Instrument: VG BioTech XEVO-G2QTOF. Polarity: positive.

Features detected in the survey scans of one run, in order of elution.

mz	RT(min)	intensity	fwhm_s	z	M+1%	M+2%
159.966	0.10	3.7e2	0	-	-	-
182.989	0.11	3.9e2	1	-	-	-
186.956	0.12	8.0e2	2	-	-	-
182.985	0.14	7.3e2	5	-	-	-
184.986	0.17	3.4e2	2	-	-	-
163.940	0.18	5.9e2	3	-	-	-
186.952	0.19	4.4e2	0	-	-	-
281.051	0.20	4.8e2	1	-	-	-
159.970	0.20	3.3e2	1	-	-	-
163.940	0.23	5.2e2	2	1	17	-
130.969	0.23	4.7e2	2	-	-	-
281.050	0.27	4.2e2	1	1	19	-
145.929	0.27	3.4e2	3	-	-	-
182.986	0.28	6.9e2	5	-	-	-
130.967	0.30	4.7e2	3	-	-	-
118.943	0.31	3.9e2	4	-	-	-
186.957	0.32	7.4e2	4	-	-	-
113.964	0.32	6.8e2	2	1	16	-
130.967	0.34	6.3e2	1	-	-	-
163.941	0.35	6.5e2	3	-	-	-
128.950	0.36	7.0e2	0	-	-	-
281.051	0.36	3.6e2	3	-	-	-
159.969	0.38	3.5e2	1	-	-	-
186.957	0.39	8.4e2	1	-	-	-
184.988	0.39	3.5e2	1	-	-	-
163.940	0.40	4.2e2	2	-	-	-
186.956	0.42	8.6e2	4	-	-	-
118.943	0.42	3.7e2	1	-	-	-
143.956	0.42	3.7e2	2	-	-	-
163.941	0.43	5.3e2	2	-	-	-
143.960	0.43	4.5e2	2	-	-	-
182.985	0.46	5.9e2	2	-	-	-
159.971	0.47	3.3e2	0	-	-	-
163.939	0.47	5.0e2	1	1	19	-
186.956	0.50	7.3e2	3	-	-	-
163.942	0.52	5.4e2	1	-	-	-
130.967	0.52	5.5e2	2	-	-	-
159.968	0.52	3.8e2	4	-	-	-
143.958	0.52	3.7e2	1	-	-	-
163.940	0.57	4.7e2	4	-	-	-
186.956	0.57	7.1e2	7	1	20	-
186.961	0.59	4.3e2	1	-	-	-
184.986	0.60	3.4e2	1	-	-	-
118.944	0.60	4.0e2	0	-	-	-
143.959	0.61	4.5e2	3	-	-	-
159.967	0.61	3.7e2	1	-	-	-
281.055	0.61	3.7e2	1	-	-	-
128.951	0.62	7.5e2	3	-	-	-
118.943	0.63	3.6e2	1	-	-	-
130.965	0.63	6.2e2	1	-	-	-
163.940	0.64	6.8e2	2	-	-	-
281.050	0.64	3.3e2	1	-	-	-
130.968	0.65	4.1e2	1	-	-	-
143.961	0.65	3.8e2	1	-	-	-
117.935	0.65	3.4e2	1	-	-	-
129.143	0.66	4.3e2	1	-	-	-
118.942	0.66	3.7e2	1	-	-	-
182.985	0.66	5.5e2	9	-	-	-
129.024	0.69	7.3e2	1	-	-	-
158.013	0.69	3.8e2	0	-	-	-
147.168	0.70	4.1e2	2	-	-	-
112.112	0.70	7.2e2	2	-	-	-
88.990	0.71	3.8e2	2	-	-	-
214.915	0.71	6.2e2	1	-	-	-
411.924	0.71	5.8e2	2	-	-	-
134.996	0.72	8.7e2	3	-	-	-
130.966	0.72	6.1e2	3	-	-	-
312.925	0.72	5.5e2	1	-	-	-
228.966	0.72	4.7e2	1	-	-	-
219.986	0.72	4.3e2	2	-	-	-
240.920	0.72	7.4e2	1	1	23	-
412.917	0.72	6.0e2	1	-	-	-
130.963	0.72	5.4e2	1	-	-	-
199.940	0.72	5.0e2	2	-	-	-
263.933	0.72	5.0e2	1	-	-	-
312.921	0.72	8.6e2	1	-	-	-
639.895	0.72	5.4e2	1	-	-	-
232.926	0.72	4.3e2	2	-	-	-
526.901	0.72	3.9e2	2	-	-	-
224.904	0.72	3.6e2	2	-	-	-
639.879	0.72	5.5e2	1	-	-	-
220.983	0.72	4.5e2	1	-	-	-
107.001	0.72	3.9e2	1	-	-	-
413.866	0.72	3.3e2	2	-	-	-
641.895	0.72	3.3e2	1	-	-	-
382.929	0.72	8.5e2	3	-	-	-
158.014	0.72	7.4e2	1	-	-	-
222.907	0.72	6.0e2	2	-	-	-
84.960	0.72	5.8e2	1	-	-	-
383.926	0.72	5.6e2	0	-	-	-
68.983	0.72	5.2e2	3	-	-	-
269.949	0.72	4.5e2	2	-	-	-
385.926	0.72	4.5e2	1	-	-	-
217.951	0.72	4.0e2	1	-	-	-
244.913	0.73	5.2e2	1	1	14	-
412.923	0.73	5.0e2	2	-	-	-
132.131	0.73	4.9e2	1	-	-	-
149.953	0.73	7.0e2	3	-	-	-
286.958	0.73	4.6e2	1	-	-	-
296.947	0.73	4.3e2	1	-	-	-
